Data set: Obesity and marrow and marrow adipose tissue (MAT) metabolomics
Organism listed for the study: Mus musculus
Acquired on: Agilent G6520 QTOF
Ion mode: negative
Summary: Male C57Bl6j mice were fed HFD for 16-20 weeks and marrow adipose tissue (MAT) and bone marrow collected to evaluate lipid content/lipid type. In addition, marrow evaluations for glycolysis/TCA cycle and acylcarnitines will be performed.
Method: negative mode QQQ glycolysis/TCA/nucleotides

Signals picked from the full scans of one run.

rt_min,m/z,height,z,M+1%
10.36,538.692,4.5e2,-,-
10.36,980.020,3.0e2,-,-
10.37,171.139,6.0e2,-,-
10.37,362.819,4.4e2,-,-
10.37,420.771,4.2e2,-,-
10.37,500.639,3.5e2,-,-
10.39,462.762,4.2e2,-,-
10.41,234.921,7.8e2,-,-
10.41,487.287,3.6e2,-,-
10.41,370.868,3.2e2,-,-
10.42,118.970,6.1e2,-,-
10.42,248.044,4.4e2,-,-
10.44,199.806,7.1e2,-,-
10.44,260.845,6.7e2,-,-
10.44,316.808,5.9e2,-,-
10.46,258.922,1.0e3,-,-
10.46,327.016,7.5e2,-,-
10.46,269.249,6.4e2,-,-
10.46,414.761,5.2e2,-,-
10.47,198.953,3.6e2,-,-
10.49,240.881,7.3e2,3,67
10.49,296.841,4.3e2,-,-
10.49,474.713,3.7e2,-,-
10.49,492.682,2.9e2,-,-
10.51,487.279,5.8e2,-,-
10.51,252.830,5.2e2,-,-
10.52,444.675,3.6e2,-,-
10.52,532.673,2.8e2,-,-
10.54,310.903,6.8e2,-,-
10.54,272.796,6.3e2,-,-
10.55,314.811,5.2e2,-,-
10.57,258.919,8.2e2,-,-
10.57,208.846,5.3e2,-,-
10.57,176.046,5.2e2,-,-
10.57,181.004,3.6e2,-,-
10.57,352.863,3.3e2,-,-
10.59,336.899,7.6e2,-,-
10.59,268.901,5.8e2,-,-
10.60,248.044,5.6e2,-,-
10.60,470.259,3.5e2,-,-
10.62,272.882,6.5e2,-,-
10.62,298.840,3.5e2,-,-
10.62,330.978,3.3e2,-,-
10.65,396.864,3.5e2,-,-
10.67,132.919,5.0e2,-,-
10.67,240.883,4.3e2,-,-
10.67,112.051,3.8e2,-,-
10.67,420.775,3.5e2,-,-
10.69,246.897,3.8e2,-,-
10.70,269.251,4.8e2,-,-
10.72,234.922,9.8e2,-,-
10.72,223.046,8.8e2,-,-
10.72,503.273,3.7e2,-,-
10.74,171.139,4.4e2,-,-
10.75,116.072,7.2e2,-,-
10.75,346.868,4.1e2,-,-
10.77,252.833,5.6e2,-,-
10.77,253.217,5.4e2,-,-
10.79,345.090,4.8e2,-,-
10.80,112.052,3.5e2,-,-
10.82,312.906,4.5e2,-,-
10.82,282.254,4.4e2,-,-
10.84,194.906,6.8e2,-,-
10.84,130.086,4.0e2,-,-
10.85,198.958,3.5e2,-,-
10.89,154.879,4.0e2,-,-
10.90,116.073,8.8e2,-,-
10.90,118.969,3.9e2,-,-
10.94,233.927,8.1e2,-,-
10.94,366.888,4.8e2,-,-
10.97,487.286,8.4e2,-,-
10.97,327.016,8.0e2,-,-
10.97,252.829,4.6e2,-,-
10.97,274.879,2.9e2,-,-
10.99,227.203,5.5e2,-,-
10.99,132.919,3.7e2,-,-
11.00,370.871,3.8e2,-,-
11.00,312.904,3.7e2,-,-
11.00,489.281,3.1e2,-,-
11.02,252.834,4.2e2,-,-
11.02,329.092,3.2e2,-,-
11.04,258.921,1.1e3,-,-
11.04,272.795,4.5e2,-,-
11.04,168.988,4.3e2,-,-
11.05,461.270,5.6e2,-,-
11.05,154.880,5.1e2,-,-
11.07,470.255,4.7e2,-,-
11.09,272.884,5.8e2,-,-
11.09,282.251,4.0e2,-,-
11.10,489.275,4.5e2,-,-
11.10,366.890,4.0e2,-,-
11.10,290.900,3.5e2,-,-
11.14,198.890,5.7e2,-,-
11.14,130.088,4.5e2,-,-
11.14,248.045,4.4e2,-,-
11.15,241.217,4.1e2,-,-
11.15,269.246,4.0e2,-,-
11.15,328.756,3.9e2,-,-
11.17,210.842,6.2e2,-,-
11.17,253.217,5.0e2,-,-
11.18,339.035,6.3e2,-,-
11.18,252.830,4.1e2,-,-
11.18,153.868,3.7e2,-,-
11.20,257.931,3.4e2,-,-
11.22,171.137,5.9e2,-,-
11.23,132.919,5.1e2,-,-
11.23,501.259,3.6e2,-,-
11.23,515.282,3.4e2,-,-
11.25,134.899,8.5e2,-,-
11.25,489.282,4.1e2,-,-
11.25,250.980,3.7e2,-,-
11.25,173.957,3.0e2,-,-
11.27,272.796,4.6e2,-,-
11.28,287.912,7.9e2,-,-
11.28,198.953,5.1e2,-,-
11.30,270.899,5.1e2,-,-
11.30,348.874,4.5e2,-,-
11.30,470.252,3.7e2,-,-
11.33,364.889,9.3e2,-,-
11.35,501.268,3.6e2,-,-
11.38,326.758,3.8e2,-,-
11.40,198.894,6.5e2,-,-
11.42,471.941,3.0e2,-,-
11.43,232.997,6.5e2,-,-
11.43,282.254,3.7e2,-,-
11.45,366.884,6.9e2,-,-
11.47,272.882,5.8e2,-,-
11.47,253.017,3.8e2,-,-
11.47,209.933,3.5e2,-,-
11.48,370.868,5.1e2,-,-
11.48,176.044,4.5e2,-,-
11.48,304.062,4.2e2,-,-
11.53,364.892,9.6e2,-,-
11.53,227.202,5.1e2,-,-
11.53,486.250,3.6e2,-,-
11.55,515.282,5.5e2,-,-
11.55,503.270,5.5e2,-,-
11.55,402.998,3.8e2,-,-
11.55,290.904,3.8e2,-,-
11.55,210.845,3.7e2,-,-
11.58,253.021,4.2e2,-,-
11.60,258.922,8.9e2,-,-
11.62,153.868,4.8e2,-,-
11.62,282.252,3.6e2,-,-
11.63,269.249,4.1e2,-,-
11.63,501.262,4.0e2,-,-
11.65,513.295,3.5e2,-,-
11.67,348.876,4.0e2,-,-
11.67,289.908,3.6e2,-,-
11.68,136.893,6.3e2,-,-
11.68,119.033,6.2e2,-,-
11.68,489.275,5.6e2,-,-
11.68,198.954,4.1e2,-,-
11.68,118.969,3.3e2,-,-
11.72,132.920,3.8e2,-,-
11.73,287.912,8.7e2,-,-
11.73,198.892,4.8e2,-,-
11.73,311.902,3.5e2,-,-
11.73,341.031,3.4e2,-,-
11.75,256.848,5.8e2,-,-
11.75,272.885,5.5e2,-,-
11.77,471.941,4.3e2,-,-
11.80,261.057,5.8e2,-,-
11.80,241.218,5.0e2,-,-
11.81,194.906,7.4e2,-,-
11.81,168.989,4.7e2,-,-
11.81,529.286,3.9e2,-,-
11.81,272.796,3.1e2,-,-
11.83,232.995,7.4e2,-,-
11.83,174.955,4.6e2,-,-
11.83,515.281,4.1e2,-,-
11.83,257.934,3.7e2,-,-
11.85,199.805,8.8e2,-,-
11.85,176.046,4.3e2,-,-
11.90,253.218,7.0e2,-,-
11.90,341.034,4.9e2,-,-
11.91,366.887,7.6e2,-,-
11.91,461.268,6.9e2,-,-
11.91,276.049,5.4e2,-,-
11.91,171.136,4.3e2,-,-
11.91,288.068,4.0e2,-,-
11.93,472.253,3.9e2,-,-
11.95,312.907,6.0e2,-,-
11.95,489.284,5.5e2,-,-
11.95,486.255,4.2e2,-,-
11.95,290.907,4.2e2,-,-
11.96,112.051,7.1e2,-,-
11.98,209.936,4.1e2,-,-
12.00,266.805,5.2e2,-,-
12.00,304.064,3.8e2,-,-
12.01,503.274,5.9e2,-,-
12.03,250.981,6.0e2,-,-
12.03,250.036,5.7e2,-,-
12.03,515.278,4.8e2,-,-
12.05,348.876,5.7e2,-,-
12.05,250.985,5.2e2,-,-
12.06,199.806,7.0e2,-,-
12.06,272.883,5.0e2,-,-
12.08,402.998,5.5e2,-,-
12.08,513.296,4.8e2,-,-
12.10,248.046,8.7e2,-,-
12.11,346.878,8.5e2,-,-
12.11,366.887,5.8e2,-,-
12.11,282.252,5.6e2,-,-
12.11,488.281,4.5e2,-,-
12.13,339.036,1.1e3,-,-
12.13,116.072,8.2e2,-,-
12.13,136.891,6.3e2,-,-
12.13,59.014,4.8e2,-,-
12.13,261.059,3.7e2,-,-
12.15,341.029,4.6e2,-,-
12.15,404.994,3.4e2,-,-
12.15,367.068,3.4e2,-,-
12.15,311.908,2.9e2,-,-
12.16,227.205,7.0e2,-,-
12.18,505.274,3.4e2,-,-
12.20,501.267,4.7e2,-,-
12.20,502.258,4.4e2,-,-
12.20,389.125,3.5e2,-,-
12.21,316.063,5.8e2,-,-
12.21,331.101,5.4e2,-,-
12.21,241.217,4.7e2,-,-
12.21,289.909,3.4e2,-,-
12.23,329.092,5.7e2,-,-
12.23,276.049,5.1e2,-,-
12.23,472.253,4.5e2,-,-
12.25,341.033,5.0e2,-,-
12.26,270.899,6.4e2,-,-
12.26,130.087,4.8e2,-,-
12.26,317.098,4.1e2,-,-
12.30,248.044,9.6e2,-,-
12.30,253.016,5.1e2,-,-
12.31,345.091,1.1e3,-,-
12.31,266.805,4.9e2,-,-
12.33,268.905,7.8e2,-,-
12.33,270.798,5.6e2,-,-
12.33,326.025,5.1e2,-,-
12.35,250.984,4.8e2,-,-
12.36,339.035,1.1e3,-,-
12.36,503.275,6.0e2,-,-
12.36,348.877,5.4e2,-,-
12.36,261.052,4.4e2,-,-
12.36,269.248,4.1e2,-,-
12.36,527.278,3.5e2,-,-
12.38,168.990,4.7e2,-,-
12.40,347.089,5.1e2,-,-
12.40,176.047,4.1e2,-,-
12.41,164.836,9.5e2,-,-
12.41,253.218,6.7e2,-,-
12.41,173.958,5.1e2,-,-
12.41,272.886,5.0e2,-,-
12.41,635.358,3.7e2,-,-
12.43,279.234,9.3e2,-,-
12.43,209.935,3.0e2,-,-
12.45,339.038,6.8e2,-,-
12.45,370.869,5.7e2,-,-
12.46,276.049,5.5e2,-,-
12.46,403.001,4.1e2,-,-
12.48,444.244,3.9e2,-,-
12.51,513.294,5.0e2,-,-
12.51,502.260,4.9e2,-,-
12.51,445.235,2.9e2,-,-
12.53,336.899,8.8e2,-,-
12.53,529.297,4.8e2,-,-
12.54,250.981,5.6e2,-,-
12.54,304.063,4.7e2,-,-
12.58,471.943,6.1e2,-,-
12.59,501.261,5.4e2,-,-
12.61,289.913,4.2e2,-,-
12.61,174.957,3.3e2,-,-
12.63,501.268,6.4e2,-,-
12.63,472.249,6.4e2,-,-
12.63,269.244,4.7e2,-,-
12.64,136.891,6.1e2,-,-
12.64,168.989,4.3e2,-,-
12.64,530.308,4.0e2,-,-
12.66,366.890,7.3e2,-,-
12.66,444.238,4.9e2,-,-
12.66,347.087,4.8e2,-,-
12.68,488.278,5.8e2,-,-
12.68,463.268,5.5e2,-,-
12.68,153.869,4.4e2,-,-
12.68,331.103,3.5e2,-,-
12.69,277.145,3.5e2,-,-
12.71,282.254,3.6e2,-,-
12.73,94.925,4.0e2,-,-
12.73,290.910,4.0e2,-,-
12.74,59.014,5.7e2,-,-
12.76,150.885,3.5e2,-,-
12.78,174.952,4.6e2,-,-
12.79,489.279,1.0e3,-,-
12.79,515.284,5.8e2,-,-
12.79,270.897,5.6e2,-,-
12.79,171.138,4.6e2,-,-
12.81,250.981,4.7e2,-,-
12.83,268.902,1.1e3,-,-
12.83,253.218,6.4e2,-,-
12.83,130.087,5.4e2,-,-
12.84,199.808,6.8e2,-,-
12.84,209.937,4.2e2,-,-
12.88,141.017,8.7e2,-,-
12.88,473.265,4.3e2,-,-
12.88,396.865,4.0e2,-,-
12.91,470.258,8.4e2,-,-
12.91,402.997,6.3e2,-,-
12.93,461.269,1.1e3,-,-
12.93,503.275,9.6e2,-,-
12.93,199.805,8.3e2,-,-
12.93,248.044,7.2e2,-,-
12.93,168.991,4.2e2,-,-
12.94,198.954,4.7e2,-,-
12.94,389.117,4.5e2,-,-
12.94,444.240,3.9e2,-,-
12.96,515.292,5.3e2,-,-
12.96,282.252,5.1e2,-,-
12.96,433.290,3.4e2,-,-
12.98,490.282,3.8e2,-,-
12.99,287.912,9.6e2,-,-
12.99,501.264,6.7e2,-,-
12.99,311.902,4.2e2,-,-
12.99,253.014,4.1e2,-,-
13.03,261.056,4.9e2,-,-
13.03,513.292,4.8e2,-,-
13.03,174.955,4.4e2,-,-
13.03,502.262,4.0e2,-,-
13.04,489.276,9.5e2,-,-
13.04,366.886,7.7e2,-,-
13.04,370.870,6.1e2,-,-
13.04,150.885,3.7e2,-,-
13.06,346.877,8.9e2,-,-
13.06,515.281,3.8e2,-,-
13.08,253.216,6.9e2,-,-
13.08,418.233,3.8e2,-,-
13.08,367.065,3.5e2,-,-
13.09,327.017,1.0e3,-,-
13.09,635.357,3.5e2,-,-
13.11,503.279,7.2e2,1,48
13.11,269.249,4.9e2,-,-
13.11,250.981,3.6e2,-,-
13.12,119.036,1.1e3,-,-
13.12,287.913,8.2e2,-,-
13.12,112.052,5.8e2,-,-
13.12,290.906,5.8e2,-,-
13.12,276.050,4.9e2,-,-
13.12,463.271,4.8e2,-,-
13.12,396.866,3.8e2,-,-
13.12,341.035,3.4e2,-,-
13.12,347.091,3.2e2,-,-
13.14,326.023,5.4e2,-,-
13.14,168.987,4.5e2,-,-
13.14,365.888,3.2e2,-,-
13.16,488.276,7.1e2,-,-
13.16,176.047,4.4e2,-,-
13.16,347.089,4.0e2,-,-
13.16,446.233,3.9e2,-,-
13.16,388.129,3.8e2,-,-
13.17,141.016,6.5e2,-,-
13.17,529.290,6.1e2,-,-
13.17,317.094,3.6e2,-,-
13.17,272.883,3.4e2,-,-
13.19,312.905,6.3e2,-,-
13.19,472.243,5.1e2,-,-
13.19,198.956,4.0e2,-,-
13.21,517.272,5.8e2,-,-
13.21,316.063,4.0e2,-,-
13.21,241.215,3.9e2,-,-
13.21,530.304,3.8e2,-,-
13.22,444.238,4.4e2,-,-
13.24,258.922,9.3e2,-,-
13.24,837.976,5.5e2,-,-
13.26,677.958,7.2e2,-,-
13.26,737.043,6.4e2,-,-
13.26,781.022,5.6e2,-,-
13.27,282.255,4.1e2,-,-
13.29,835.979,4.6e2,-,-
13.31,531.293,3.4e2,-,-
13.32,309.100,4.3e2,-,-
13.34,566.049,5.6e2,-,-
13.36,655.975,1.1e3,-,-
13.36,272.883,6.1e2,-,-
13.36,601.012,2.8e2,-,-
13.37,210.930,3.9e2,-,-
13.39,599.017,7.7e2,-,-
13.39,679.957,6.8e2,-,-
13.39,306.076,5.0e2,-,-
13.39,637.973,4.0e2,-,-
13.41,564.039,8.1e2,-,-
13.41,548.044,6.6e2,-,-
13.41,421.227,3.3e2,-,-
13.41,954.621,3.2e2,-,-
13.42,613.987,8.8e2,-,-
13.42,684.085,5.5e2,-,-
13.42,673.944,4.1e2,-,-
13.44,576.031,9.2e2,-,-
13.44,130.087,4.3e2,-,-
13.46,657.968,7.7e2,-,-
13.46,664.110,5.1e2,-,-
13.46,472.244,3.1e2,-,-
13.47,291.086,8.0e2,-,-
13.47,932.636,7.4e2,-,-
